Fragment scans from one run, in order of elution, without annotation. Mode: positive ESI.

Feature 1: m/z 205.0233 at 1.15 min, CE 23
(46.073, 13.1);(88.978, 17.6);(103.107, 10.7);(169.147, 12.0);(181.845, 10.4);(205.023, 100.0)

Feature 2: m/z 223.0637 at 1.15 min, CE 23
(54.891, 13.7);(189.958, 14.4);(223.064, 100.0)

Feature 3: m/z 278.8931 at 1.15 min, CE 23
(77.004, 83.1);(106.128, 100.0);(115.897, 94.3);(130.081, 90.2);(202.241, 79.3);(223.754, 94.8)

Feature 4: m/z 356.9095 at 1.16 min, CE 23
(62.005, 100.0);(231.218, 92.8);(237.274, 92.6);(273.144, 92.3)

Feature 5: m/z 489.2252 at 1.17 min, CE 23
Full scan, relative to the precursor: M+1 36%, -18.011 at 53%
(54.564, 5.9);(56.728, 7.5);(60.631, 7.2);(80.383, 6.9);(85.177, 6.5);(103.181, 7.9);(130.524, 6.7);(300.863, 6.6);(392.948, 6.3);(489.225, 100.0)

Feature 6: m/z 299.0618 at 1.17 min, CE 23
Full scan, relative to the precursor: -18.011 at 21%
(282.723, 68.2);(295.167, 76.7);(299.062, 100.0)

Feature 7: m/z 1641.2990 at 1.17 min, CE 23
(161.461, 72.0);(318.681, 90.0);(468.230, 100.0);(591.918, 98.8);(808.922, 79.5);(826.828, 90.3)

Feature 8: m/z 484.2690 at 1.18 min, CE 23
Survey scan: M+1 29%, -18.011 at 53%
(56.044, 49.8);(120.854, 51.7);(138.949, 45.9);(484.274, 100.0)

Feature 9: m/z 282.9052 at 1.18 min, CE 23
(99.892, 96.6);(106.967, 100.0);(120.991, 88.1)

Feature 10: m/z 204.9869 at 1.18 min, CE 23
(72.071, 12.0);(88.978, 24.4);(121.880, 11.0);(129.047, 11.5);(139.168, 10.2);(161.921, 11.6);(204.987, 100.0)

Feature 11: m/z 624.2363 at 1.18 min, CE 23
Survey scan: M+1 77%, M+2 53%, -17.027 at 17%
(78.101, 62.9);(130.034, 50.7);(179.819, 54.2);(195.842, 54.8);(200.974, 62.0);(202.066, 100.0);(270.962, 61.5)

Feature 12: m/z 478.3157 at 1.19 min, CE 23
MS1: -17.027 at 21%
(50.915, 90.3);(65.006, 88.1);(77.076, 96.0);(98.016, 100.0);(173.140, 95.1);(231.273, 92.4)

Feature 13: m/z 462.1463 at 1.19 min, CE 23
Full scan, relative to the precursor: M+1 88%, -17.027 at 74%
(56.077, 73.6);(63.491, 84.5);(70.925, 100.0);(73.232, 72.0);(74.462, 78.3);(220.753, 81.2);(367.461, 85.1);(413.546, 74.5)

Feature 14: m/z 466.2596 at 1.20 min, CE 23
(109.109, 94.5);(124.159, 91.2);(232.972, 92.2);(337.088, 95.7);(378.825, 98.5);(397.877, 100.0)

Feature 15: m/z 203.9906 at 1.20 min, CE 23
(67.959, 17.8);(114.906, 17.5);(159.035, 16.7);(203.991, 100.0)

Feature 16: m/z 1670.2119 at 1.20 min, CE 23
(230.719, 66.7);(231.842, 74.9);(250.315, 82.6);(957.866, 87.4);(1047.936, 83.1);(1501.179, 88.4);(1536.639, 100.0)

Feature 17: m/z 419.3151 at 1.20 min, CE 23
(68.816, 88.7);(90.936, 100.0);(93.262, 81.5);(110.180, 86.5);(110.695, 92.9);(123.203, 83.0);(151.334, 88.7);(197.168, 98.0);(207.871, 96.4);(247.635, 98.4)

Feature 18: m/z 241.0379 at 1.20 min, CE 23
(63.346, 91.5);(75.705, 90.7);(112.865, 100.0)

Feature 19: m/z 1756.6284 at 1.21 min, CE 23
(154.876, 61.4);(157.068, 60.7);(194.752, 61.5);(202.066, 100.0);(367.484, 63.2);(436.510, 68.3);(538.408, 69.3);(577.554, 71.5);(821.201, 56.7)

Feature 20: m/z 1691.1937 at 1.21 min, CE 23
(634.066, 96.5);(648.657, 100.0)

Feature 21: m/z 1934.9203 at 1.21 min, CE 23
(172.765, 72.2);(439.745, 100.0);(697.721, 78.3);(730.902, 80.3);(789.389, 89.5)

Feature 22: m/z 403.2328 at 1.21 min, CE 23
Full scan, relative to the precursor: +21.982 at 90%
(50.434, 81.7);(56.768, 81.7);(57.598, 81.8);(79.750, 82.7);(214.640, 93.5);(393.880, 100.0)

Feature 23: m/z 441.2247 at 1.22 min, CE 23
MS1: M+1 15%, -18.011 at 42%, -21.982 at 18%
(81.097, 4.0);(93.943, 4.2);(144.160, 5.0);(244.033, 3.9);(260.931, 5.0);(441.224, 100.0)

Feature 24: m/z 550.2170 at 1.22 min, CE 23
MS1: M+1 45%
(60.118, 81.0);(91.771, 99.2);(157.921, 70.4);(162.515, 74.6);(291.408, 82.8);(306.408, 93.4);(324.313, 78.3);(426.355, 100.0)

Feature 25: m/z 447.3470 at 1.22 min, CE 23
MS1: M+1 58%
(89.005, 58.6);(174.788, 53.9);(202.066, 100.0);(229.053, 56.5);(272.240, 58.8);(403.188, 59.5);(429.147, 97.2)

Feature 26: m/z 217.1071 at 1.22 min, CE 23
(65.023, 28.2);(81.903, 24.8);(155.070, 51.0);(217.106, 100.0)

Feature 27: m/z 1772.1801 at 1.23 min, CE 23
(220.247, 83.7);(228.937, 100.0);(234.254, 76.6);(234.592, 68.1);(238.510, 71.1);(331.921, 79.8);(900.398, 90.9);(1571.702, 89.5)

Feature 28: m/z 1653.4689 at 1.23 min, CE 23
(161.439, 76.8);(180.559, 86.4);(851.040, 88.8);(1520.409, 100.0)

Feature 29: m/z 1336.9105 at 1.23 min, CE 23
(185.869, 74.8);(279.804, 77.6);(326.322, 76.9);(390.986, 80.0);(421.274, 82.3);(441.122, 83.8);(532.000, 84.6);(982.712, 100.0)

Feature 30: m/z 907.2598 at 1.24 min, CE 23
(131.147, 59.8);(142.994, 64.9);(190.891, 54.2);(201.070, 53.8);(202.066, 73.0);(202.089, 100.0);(221.087, 52.1);(429.088, 61.1);(544.898, 55.9);(578.485, 59.0)

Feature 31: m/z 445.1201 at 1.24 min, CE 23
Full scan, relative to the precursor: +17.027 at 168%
(76.065, 37.0);(84.948, 37.0);(92.863, 38.7);(107.958, 44.6);(143.120, 33.8);(149.163, 38.8);(207.931, 40.5);(208.008, 39.4);(340.284, 33.5);(359.028, 100.0);(392.383, 37.7);(409.790, 37.3)

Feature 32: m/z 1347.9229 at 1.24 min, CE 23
(145.135, 61.0);(174.880, 56.1);(202.089, 100.0);(340.656, 64.8);(341.921, 61.2);(351.360, 66.0);(566.322, 78.0);(904.685, 63.5);(1030.558, 61.8);(1158.129, 64.6)

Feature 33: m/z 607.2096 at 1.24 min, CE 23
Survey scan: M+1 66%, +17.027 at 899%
(65.980, 48.3);(153.168, 56.1);(202.066, 100.0);(219.234, 65.3);(566.337, 60.5)

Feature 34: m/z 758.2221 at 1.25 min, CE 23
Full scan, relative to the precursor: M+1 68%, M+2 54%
(149.045, 9.8);(167.056, 9.9);(202.066, 8.4);(221.085, 15.6);(225.043, 11.2);(239.095, 17.6);(281.051, 26.5);(299.062, 100.0);(341.019, 6.0);(355.070, 39.5);(359.029, 36.4);(415.036, 39.9);(429.089, 57.8);(503.107, 47.4)

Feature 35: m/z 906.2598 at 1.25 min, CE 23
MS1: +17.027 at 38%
(187.812, 67.8);(275.759, 60.3);(331.246, 50.4);(355.071, 100.0);(374.196, 54.7);(429.089, 98.6);(433.458, 61.1);(495.109, 52.6);(511.157, 50.2);(561.761, 55.0);(672.094, 55.4)

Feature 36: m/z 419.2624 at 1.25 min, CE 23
(77.003, 80.4);(240.831, 68.1);(282.907, 100.0);(283.976, 70.3);(388.252, 73.4)

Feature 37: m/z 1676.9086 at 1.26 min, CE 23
(161.949, 81.0);(271.455, 100.0);(750.910, 96.2)

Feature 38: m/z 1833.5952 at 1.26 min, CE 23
(177.798, 79.5);(586.854, 88.2);(1105.172, 100.0);(1459.081, 85.9);(1470.116, 86.5);(1513.768, 93.6);(1778.689, 97.3)

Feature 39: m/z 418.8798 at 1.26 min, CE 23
(54.044, 70.1);(54.050, 88.7);(108.032, 69.4);(139.082, 77.9);(154.931, 100.0);(302.111, 97.7)

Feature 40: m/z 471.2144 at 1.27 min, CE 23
(64.911, 17.5);(89.997, 19.2);(124.079, 23.6);(230.941, 18.5);(357.690, 18.1);(390.894, 18.5);(397.194, 21.0);(471.213, 100.0)

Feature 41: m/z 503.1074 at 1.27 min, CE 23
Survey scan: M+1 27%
(102.850, 20.2);(156.121, 21.0);(208.788, 18.7);(281.051, 23.5);(299.061, 100.0);(316.127, 16.9);(415.038, 47.7);(439.466, 18.1);(503.107, 25.3)

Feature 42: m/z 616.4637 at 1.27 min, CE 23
(140.989, 52.0);(202.089, 100.0);(244.526, 46.5);(344.082, 57.2)

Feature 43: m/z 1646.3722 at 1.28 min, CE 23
(153.993, 61.5);(174.401, 52.8);(202.066, 100.0);(230.305, 52.6);(251.036, 61.4);(319.752, 69.6);(443.649, 55.4);(496.029, 54.2);(582.534, 59.9);(735.011, 61.5)

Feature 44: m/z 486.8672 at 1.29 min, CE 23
(61.267, 79.1);(69.540, 100.0);(77.194, 86.3);(79.750, 78.1);(107.328, 82.6);(122.227, 82.7);(182.129, 81.0);(224.410, 84.2);(227.960, 81.2)

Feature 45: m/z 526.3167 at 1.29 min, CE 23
(73.015, 78.2);(156.042, 100.0);(158.939, 82.9);(257.051, 82.2);(363.432, 89.2);(375.084, 96.8)

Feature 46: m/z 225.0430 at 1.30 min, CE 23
(80.922, 18.2);(112.028, 18.7);(202.066, 44.6);(225.043, 100.0)

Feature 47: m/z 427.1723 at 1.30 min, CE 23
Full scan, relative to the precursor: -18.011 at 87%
(103.927, 14.9);(119.071, 14.8);(134.086, 15.2);(144.112, 15.9);(427.174, 100.0)

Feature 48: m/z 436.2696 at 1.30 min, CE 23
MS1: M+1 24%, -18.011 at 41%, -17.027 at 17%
(57.985, 83.8);(61.042, 84.9);(72.020, 85.5);(81.035, 83.1);(130.102, 92.1);(200.825, 100.0);(348.074, 97.3)

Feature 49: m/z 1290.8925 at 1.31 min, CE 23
(211.193, 91.9);(382.947, 83.5);(439.659, 92.1);(867.874, 95.0);(869.421, 95.3);(1117.468, 100.0)

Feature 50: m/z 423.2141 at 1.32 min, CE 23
(58.059, 9.3);(180.780, 8.1);(238.861, 9.2);(269.106, 8.3);(311.194, 10.3);(423.214, 100.0)

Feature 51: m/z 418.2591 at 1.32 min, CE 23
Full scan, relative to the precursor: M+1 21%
(76.887, 84.4);(102.020, 100.0);(104.062, 85.2);(104.130, 76.0);(175.826, 91.0)

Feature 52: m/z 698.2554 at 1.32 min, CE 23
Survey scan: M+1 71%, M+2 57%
(107.967, 35.1);(228.823, 33.6);(230.904, 28.0);(239.095, 67.5);(251.073, 31.5);(295.103, 100.0);(369.122, 50.0);(396.351, 30.1);(517.120, 32.3);(622.551, 36.9)

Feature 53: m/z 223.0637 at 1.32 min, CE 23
(85.915, 14.4);(102.112, 14.2);(223.064, 100.0)

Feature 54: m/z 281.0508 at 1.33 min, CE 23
(90.087, 54.8);(105.108, 56.3);(217.048, 64.2);(271.991, 54.7);(281.051, 100.0)

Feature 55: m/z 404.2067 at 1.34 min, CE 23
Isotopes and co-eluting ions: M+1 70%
(63.094, 97.7);(98.073, 92.3);(116.045, 82.4);(116.932, 90.0);(118.045, 100.0);(121.070, 85.0);(130.824, 82.8);(130.946, 77.3);(242.212, 83.5);(293.913, 82.8);(363.391, 98.7)

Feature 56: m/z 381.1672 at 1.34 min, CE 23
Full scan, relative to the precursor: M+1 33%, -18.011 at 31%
(137.166, 8.0);(194.000, 8.2);(378.174, 7.8);(381.167, 100.0)

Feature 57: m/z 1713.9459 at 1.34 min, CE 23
(201.378, 83.7);(208.639, 89.4);(400.020, 90.1);(449.552, 78.4);(469.623, 77.8);(624.855, 85.3);(785.132, 88.2);(1007.059, 90.6);(1033.310, 81.6);(1167.682, 100.0)

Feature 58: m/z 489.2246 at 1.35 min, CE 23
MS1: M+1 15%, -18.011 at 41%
(58.987, 7.1);(67.883, 6.3);(171.168, 8.5);(283.945, 7.0);(409.230, 9.6);(489.225, 100.0)

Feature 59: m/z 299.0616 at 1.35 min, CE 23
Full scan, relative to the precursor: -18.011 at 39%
(160.822, 59.5);(202.066, 100.0);(262.979, 51.3)

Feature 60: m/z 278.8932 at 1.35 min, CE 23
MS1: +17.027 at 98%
(52.613, 96.3);(60.108, 86.6);(63.477, 84.5);(71.785, 100.0);(140.617, 81.8);(144.746, 87.8);(153.953, 92.8)

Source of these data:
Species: Homo sapiens
MS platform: Thermo Orbitrap Exploris 240
Preparation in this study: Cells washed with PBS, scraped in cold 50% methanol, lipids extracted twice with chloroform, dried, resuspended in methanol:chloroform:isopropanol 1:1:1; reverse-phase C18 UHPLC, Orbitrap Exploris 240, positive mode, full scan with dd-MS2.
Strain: HFF-hTERT fibroblasts
Time: 48 hours post infection
Material: cultured fibroblast cells
Treatment: HCMV infection (TB40/E-GFP)
Data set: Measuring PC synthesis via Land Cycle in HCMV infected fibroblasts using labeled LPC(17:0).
